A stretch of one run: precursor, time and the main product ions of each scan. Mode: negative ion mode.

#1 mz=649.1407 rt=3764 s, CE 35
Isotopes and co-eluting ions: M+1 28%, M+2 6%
605.2416 (100)
606.0799 (3)
617.5001 (3)

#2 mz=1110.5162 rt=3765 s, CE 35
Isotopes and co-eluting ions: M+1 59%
325.3294 (2)
793.5073 (2)
819.3927 (6)
837.3390 (100)
924.3564 (3)
963.5343 (3)
981.3894 (38)
1017.4775 (6)
1048.4270 (3)
1066.5183 (5)
1074.3762 (4)
1092.4004 (66)
1093.4408 (2)

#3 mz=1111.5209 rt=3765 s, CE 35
819.2579 (4)
820.4282 (7)
837.4266 (100)
838.4954 (89)
924.3817 (2)
925.4536 (4)
937.6057 (2)
938.4700 (4)
963.6011 (3)
964.4821 (3)
981.4001 (39)
982.3738 (39)
1017.3462 (4)
1018.5327 (6)
1048.9800 (3)
1049.6627 (3)
1066.4366 (5)
1067.3984 (6)
1074.7399 (3)
1092.3544 (58)
1093.4131 (99)
1094.2665 (2)

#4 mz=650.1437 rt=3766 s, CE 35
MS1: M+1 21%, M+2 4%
300.3305 (3)
328.9529 (2)
490.3683 (2)
561.2201 (2)
587.1857 (5)
600.1223 (2)
604.2087 (7)
605.3997 (53)
606.3686 (100)
609.3536 (3)
617.3602 (6)
618.5031 (4)
626.1975 (3)
628.0257 (12)
632.3604 (4)

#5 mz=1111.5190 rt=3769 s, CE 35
819.6987 (6)
820.5067 (6)
837.4766 (83)
838.3514 (100)
838.9624 (2)
931.4877 (2)
938.4927 (4)
964.3960 (3)
981.4784 (24)
982.5471 (52)
1018.4946 (11)
1048.5527 (5)
1067.4976 (8)
1074.4517 (2)
1075.6044 (5)
1092.6763 (56)
1093.5922 (84)

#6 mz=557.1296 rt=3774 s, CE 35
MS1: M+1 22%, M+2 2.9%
349.1746 (3)
513.1846 (100)
534.9579 (4)

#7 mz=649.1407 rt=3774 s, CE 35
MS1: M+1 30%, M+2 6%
324.1686 (2)
417.4988 (2)
434.3419 (3)
443.3412 (4)
463.2142 (8)
472.3912 (2)
553.3342 (3)
563.2927 (4)
587.3772 (7)
590.8863 (6)
604.2011 (11)
605.5628 (27)
606.2039 (100)
608.5618 (2)
612.7397 (5)
617.3720 (23)
618.5859 (5)
628.2344 (8)
631.2502 (6)
632.2449 (7)

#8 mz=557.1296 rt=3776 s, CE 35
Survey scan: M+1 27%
471.2290 (4)
513.2437 (100)
539.1081 (3)

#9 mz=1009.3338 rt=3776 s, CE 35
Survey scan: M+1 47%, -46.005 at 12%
431.1393 (36)
495.3431 (34)
544.8766 (27)
546.2330 (99)
587.1989 (83)
590.9259 (39)
671.3275 (54)
781.3724 (38)
845.2963 (25)
904.8499 (83)
930.2302 (100)
949.2352 (30)
973.7466 (91)
979.5358 (32)

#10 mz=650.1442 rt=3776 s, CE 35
187.0575 (2)
459.9478 (3)
494.1132 (2)
505.4166 (6)
506.2645 (3)
557.4072 (3)
587.4379 (2)
589.3797 (4)
595.2665 (2)
604.2304 (5)
605.5970 (21)
606.3066 (100)
617.4138 (20)
618.3187 (4)
628.2413 (14)
631.1275 (4)
632.1307 (5)
641.3764 (6)

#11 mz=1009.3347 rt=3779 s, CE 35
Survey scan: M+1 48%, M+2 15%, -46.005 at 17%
306.9115 (43)
616.7327 (17)
650.4940 (15)
810.2888 (12)
863.4303 (22)
874.1824 (79)
906.2717 (12)
912.6110 (50)
946.3914 (28)
948.5757 (11)
963.8301 (28)
964.7430 (12)
967.3339 (100)
972.5688 (23)
979.5605 (17)
987.1449 (61)
991.0078 (65)

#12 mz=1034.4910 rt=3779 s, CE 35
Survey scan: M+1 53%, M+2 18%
308.0826 (5)
350.1873 (3)
376.1403 (13)
570.3342 (2)
639.2007 (2)
717.1602 (3)
843.5521 (2)
869.5386 (6)
905.3777 (8)
914.4739 (3)
954.4280 (17)
972.3792 (100)
980.3529 (9)
987.3401 (2)
990.3887 (3)
998.2902 (51)
1011.9752 (3)
1016.3411 (94)

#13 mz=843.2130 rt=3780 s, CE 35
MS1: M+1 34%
783.1743 (100)
824.5425 (2)

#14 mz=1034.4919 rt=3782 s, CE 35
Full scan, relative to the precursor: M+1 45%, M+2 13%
306.2072 (2)
308.2879 (2)
358.2540 (3)
376.0665 (7)
579.4554 (4)
582.6787 (2)
699.1632 (8)
702.0402 (5)
725.3374 (4)
743.0992 (4)
761.3036 (3)
828.4158 (5)
840.2672 (3)
843.5243 (5)
869.5819 (9)
905.5422 (8)
910.8474 (3)
913.2292 (4)
935.9617 (2)
946.6145 (4)
954.2692 (30)
972.2839 (74)
980.1836 (7)
990.3374 (3)
993.9019 (4)
997.3562 (6)
998.2867 (45)
1016.3394 (100)

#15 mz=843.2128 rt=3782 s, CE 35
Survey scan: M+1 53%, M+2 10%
563.3707 (3)
783.2413 (100)
799.3755 (2)

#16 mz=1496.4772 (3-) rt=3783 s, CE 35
1408.8767 (94)
1448.3794 (32)
1462.7216 (100)

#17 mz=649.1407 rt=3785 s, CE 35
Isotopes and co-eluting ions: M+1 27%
587.9208 (3)
605.2354 (100)
617.4686 (3)

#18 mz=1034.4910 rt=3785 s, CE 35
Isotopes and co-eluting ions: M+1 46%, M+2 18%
307.8811 (7)
350.2080 (3)
376.2286 (6)
556.6455 (2)
699.3654 (5)
725.4473 (2)
743.2191 (5)
748.6486 (6)
761.2431 (3)
843.5449 (2)
851.5828 (2)
869.5240 (7)
903.8787 (3)
905.3473 (15)
910.0228 (3)
910.6254 (3)
944.2980 (5)
954.1625 (19)
956.6230 (3)
962.1140 (5)
970.2878 (3)
971.8777 (15)
972.5164 (100)
980.4038 (9)
982.0612 (3)
998.3307 (59)
1015.6838 (25)
1016.3562 (73)

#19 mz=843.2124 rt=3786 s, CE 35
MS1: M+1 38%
783.2924 (100)
812.3300 (3)

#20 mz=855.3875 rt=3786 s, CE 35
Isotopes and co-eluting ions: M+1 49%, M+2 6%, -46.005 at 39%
241.1246 (5)
277.2451 (12)
279.2302 (44)
297.0427 (22)
413.1672 (56)
415.2849 (39)
431.2952 (6)
436.3306 (13)
518.4532 (12)
519.4811 (11)
545.2119 (25)
563.2791 (20)
575.0173 (41)
575.6292 (40)
577.4908 (81)
587.1443 (13)
593.2595 (15)
672.6650 (10)
691.6443 (12)
693.6008 (7)
697.9418 (29)
698.5419 (6)
699.2902 (31)
724.5970 (5)
759.5593 (11)
769.2083 (17)
795.4982 (61)
796.7990 (17)
803.3923 (19)
805.2702 (9)
810.9910 (100)
813.4006 (38)
823.3112 (15)
832.8348 (23)
837.3391 (45)
841.6380 (6)

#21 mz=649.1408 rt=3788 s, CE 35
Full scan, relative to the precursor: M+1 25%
587.4872 (3)
603.1962 (3)
605.1188 (100)
630.2977 (3)
631.3151 (2)

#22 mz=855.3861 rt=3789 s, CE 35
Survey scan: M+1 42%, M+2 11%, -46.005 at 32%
240.9228 (35)
277.2394 (41)
413.3387 (63)
415.0416 (8)
440.4344 (8)
543.2986 (14)
545.0939 (8)
561.2353 (6)
562.2871 (14)
563.5922 (13)
575.4374 (100)
577.2920 (57)
585.2780 (7)
593.5436 (11)
595.4976 (5)
600.4181 (7)
623.3254 (10)
698.3235 (21)
721.5056 (43)
731.0449 (9)
757.6027 (6)
767.1520 (23)
769.1342 (13)
793.9232 (19)
795.5343 (46)
807.8229 (5)
810.2530 (33)
811.4213 (77)
813.5186 (19)
821.6412 (14)
823.3125 (17)
827.3901 (14)
833.0287 (12)
834.3743 (6)
836.9024 (38)
839.3000 (11)

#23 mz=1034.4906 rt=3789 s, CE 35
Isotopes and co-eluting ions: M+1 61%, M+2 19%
308.0299 (12)
332.2460 (3)
351.0268 (3)
690.4290 (3)
699.1854 (2)
725.2880 (6)
726.5859 (5)
762.4664 (4)
767.1268 (2)
859.4519 (2)
870.4078 (3)
896.3962 (3)
906.3903 (9)
924.4128 (3)
937.6377 (3)
954.4233 (7)
955.1198 (9)
972.4802 (8)
973.5096 (69)
988.5037 (3)
991.2847 (3)
998.9521 (24)
999.5701 (20)
1016.5046 (17)
1017.5042 (100)

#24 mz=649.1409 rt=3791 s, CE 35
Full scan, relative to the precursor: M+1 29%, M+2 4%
561.3068 (2)
588.5071 (3)
605.1573 (100)
617.4160 (6)
630.3724 (3)
631.2999 (4)

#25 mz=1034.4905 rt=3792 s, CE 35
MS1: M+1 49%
307.9852 (10)
376.1582 (4)
499.2091 (2)
527.3623 (5)
545.2704 (3)
640.1233 (4)
684.9123 (3)
690.8401 (4)
700.6898 (2)
714.4174 (3)
715.6530 (3)
725.1309 (4)
726.4800 (5)
744.4373 (4)
762.4948 (6)
833.1978 (2)
844.5699 (2)
859.6318 (4)
905.1920 (9)
906.4600 (21)
920.5807 (4)
954.1838 (2)
955.4371 (18)
960.3927 (7)
961.6481 (7)
973.3604 (86)
978.0007 (4)
981.3481 (11)
989.5012 (2)
997.6387 (4)
999.1973 (60)
1017.3038 (100)

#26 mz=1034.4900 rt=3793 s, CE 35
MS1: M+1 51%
306.2996 (2)
308.1615 (14)
309.1769 (10)
350.2167 (2)
358.2738 (3)
367.2409 (3)
376.0393 (3)
473.3749 (3)
475.2436 (4)
517.5533 (3)
700.2980 (8)
761.3301 (6)
762.2488 (3)
768.4301 (4)
843.3278 (4)
870.5674 (3)
905.5773 (9)
906.5592 (4)
942.0157 (3)
954.4550 (5)
955.5195 (14)
972.4152 (19)
973.5309 (66)
980.8063 (9)
981.6024 (10)
989.8290 (5)
991.5356 (3)
998.9094 (31)
999.5645 (18)
1015.2107 (3)
1016.4124 (21)
1017.4231 (100)

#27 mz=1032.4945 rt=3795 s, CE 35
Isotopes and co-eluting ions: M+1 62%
306.1511 (46)
308.2362 (4)
374.1025 (17)
425.5163 (3)
639.1132 (5)
697.2355 (3)
702.4195 (4)
714.6202 (2)
723.2864 (6)
741.0471 (3)
747.6494 (2)
759.4999 (3)
787.5022 (3)
800.5692 (3)
841.2048 (7)
842.1682 (4)
867.1290 (3)
890.8538 (3)
903.5123 (26)
928.4292 (5)
934.6814 (2)
939.2031 (5)
952.3982 (23)
957.2731 (3)
969.8574 (5)
970.4877 (100)
972.4777 (4)
978.4912 (5)
986.3798 (5)
988.2498 (16)
996.2886 (87)
1014.3306 (95)
1015.0435 (3)

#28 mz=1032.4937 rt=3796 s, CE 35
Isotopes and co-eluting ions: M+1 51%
306.1347 (32)
374.0413 (3)
509.0944 (2)
697.5797 (3)
701.8871 (3)
759.4327 (4)
841.5123 (4)
867.5310 (3)
885.3719 (2)
903.3940 (15)
908.2833 (5)
933.9519 (3)
952.4274 (10)
957.1709 (4)
970.4366 (90)
978.3832 (4)
988.2397 (7)
988.8472 (2)
996.4797 (53)
1000.3794 (3)
1014.2673 (100)

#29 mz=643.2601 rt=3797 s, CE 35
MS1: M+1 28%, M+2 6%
545.1551 (6)
599.3546 (100)
605.0433 (3)
607.2283 (5)
611.4243 (3)
615.4399 (3)
625.5377 (4)

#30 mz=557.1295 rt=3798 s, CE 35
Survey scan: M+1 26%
471.0025 (4)
513.1436 (100)
535.0416 (3)
539.0856 (3)

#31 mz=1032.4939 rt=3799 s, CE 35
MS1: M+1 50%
306.2015 (46)
348.1907 (2)
374.1080 (7)
697.5211 (10)
703.4462 (3)
715.2169 (3)
723.5745 (9)
741.5270 (2)
759.5418 (5)
819.5197 (2)
841.5471 (6)
854.3209 (2)
867.4047 (3)
894.5183 (3)
903.4548 (11)
952.4012 (9)
970.3213 (77)
978.3336 (9)
987.5288 (4)
988.4364 (5)
996.4099 (60)
1000.2310 (3)
1014.3052 (100)

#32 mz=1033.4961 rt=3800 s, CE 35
294.1781 (3)
306.1370 (48)
307.0175 (17)
374.2789 (10)
375.2388 (6)
483.5643 (4)
559.3413 (2)
595.4102 (4)
689.5775 (2)
697.5441 (5)
698.6707 (3)
716.2228 (2)
759.5058 (5)
760.2243 (5)
775.3564 (2)
885.9846 (4)
903.7823 (16)
904.5927 (2)
953.2433 (12)
962.5520 (3)
970.3206 (16)
971.4353 (60)
979.1299 (14)
995.9490 (3)
997.2880 (58)
1003.6470 (3)
1015.1987 (100)
1015.9446 (2)

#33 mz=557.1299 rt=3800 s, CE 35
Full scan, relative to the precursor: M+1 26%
343.0850 (3)
471.1593 (3)
513.0956 (100)

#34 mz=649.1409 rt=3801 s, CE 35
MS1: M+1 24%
473.4370 (5)
505.4772 (2)
534.4070 (4)
553.3852 (2)
603.5585 (6)
604.5617 (5)
605.3166 (5)
606.2687 (100)
609.0187 (2)
612.1628 (2)
617.7103 (5)
618.5657 (4)
627.5389 (5)
630.9526 (5)
640.4191 (4)

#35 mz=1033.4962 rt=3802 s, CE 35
306.1057 (89)
307.1502 (13)
349.2314 (3)
374.1180 (15)
374.9516 (2)
587.4359 (5)
689.6302 (4)
697.3654 (6)
698.2721 (4)
703.7646 (2)
706.6385 (2)
731.4386 (4)
759.1855 (10)
760.3378 (2)
799.2086 (2)
842.2183 (3)
871.6501 (5)
886.3577 (2)
903.5168 (13)
904.4170 (7)
941.6578 (2)
943.5720 (2)
952.4001 (21)
953.5000 (15)
970.4014 (53)
971.5569 (94)
978.4312 (6)
979.5543 (19)
989.3602 (9)
996.4277 (25)
997.5343 (52)
1003.6636 (9)
1014.5581 (100)
1015.4020 (100)

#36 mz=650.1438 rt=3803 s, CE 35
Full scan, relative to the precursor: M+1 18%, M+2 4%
487.5846 (3)
503.2090 (3)
562.5330 (2)
563.1645 (4)
570.4750 (2)
573.4200 (5)
574.2065 (3)
577.0688 (4)
587.5649 (4)
589.5421 (3)
604.5615 (7)
606.1499 (100)
613.2519 (3)
617.2625 (17)
621.6764 (3)
631.4901 (6)
640.2623 (3)

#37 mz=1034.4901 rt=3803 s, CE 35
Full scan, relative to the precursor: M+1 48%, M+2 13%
291.2206 (5)
295.3596 (5)
307.1325 (10)
308.1729 (87)
309.1103 (41)
310.1602 (18)
397.4492 (4)
499.2212 (6)
528.3195 (7)
545.3126 (11)
640.2181 (9)
641.2037 (9)
659.4935 (6)
693.4825 (7)
701.3657 (4)
727.5251 (8)
762.2696 (7)
763.4286 (4)
778.6893 (6)
843.5653 (9)
906.1964 (8)
907.6282 (6)
955.3942 (9)
956.5017 (31)
961.3955 (9)
962.5945 (4)
973.3188 (16)
974.5316 (100)
982.5105 (16)
992.2703 (9)
1000.2703 (63)
1009.0760 (9)
1015.6724 (4)
1017.5996 (40)
1018.4285 (99)
1021.7662 (8)

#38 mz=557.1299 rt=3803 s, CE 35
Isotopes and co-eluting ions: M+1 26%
471.4130 (2)
513.1259 (100)

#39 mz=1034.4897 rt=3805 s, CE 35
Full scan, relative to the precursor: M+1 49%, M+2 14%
290.1506 (5)
306.0688 (22)
307.1344 (7)
308.1207 (98)
376.1777 (9)
639.2206 (3)
699.3568 (7)
724.4831 (2)
725.4446 (4)
761.0106 (4)
843.0648 (3)
869.3630 (3)
904.3744 (6)
905.4561 (12)
941.5386 (5)
953.5010 (4)
954.4255 (12)
971.5107 (21)
972.3816 (58)
980.2966 (6)
998.2319 (50)
1014.6536 (4)
1015.4315 (16)
1016.3367 (100)

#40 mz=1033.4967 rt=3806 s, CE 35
288.1891 (5)
304.0350 (2)
306.0579 (100)
307.1706 (22)
374.2598 (16)
374.9756 (2)
485.1638 (2)
639.9933 (3)
690.6094 (9)
697.5630 (5)
698.7217 (2)
703.8698 (3)
733.5825 (3)
742.4435 (5)
755.5421 (3)
760.4131 (4)
790.1295 (4)
818.8054 (3)
847.6711 (2)
849.7554 (2)
876.7780 (3)
883.4070 (5)
903.2366 (19)
904.4896 (13)
952.2885 (5)
953.3964 (9)
957.4114 (3)
970.5549 (43)
971.3767 (74)
979.3824 (15)
989.2317 (6)
996.4634 (38)
997.3844 (27)
1002.6472 (5)
1014.4545 (56)
1015.5259 (65)

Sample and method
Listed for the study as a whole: Petroselinum crispum, blank sample
Instrument: LTQ-FT (Thermo Fisher Scientific)
Sample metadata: organism: Petroselinum crispum; treatment: greenhouse grown, 34S labeled; tissue: shoot
Study: LC-MS analysis of parsley
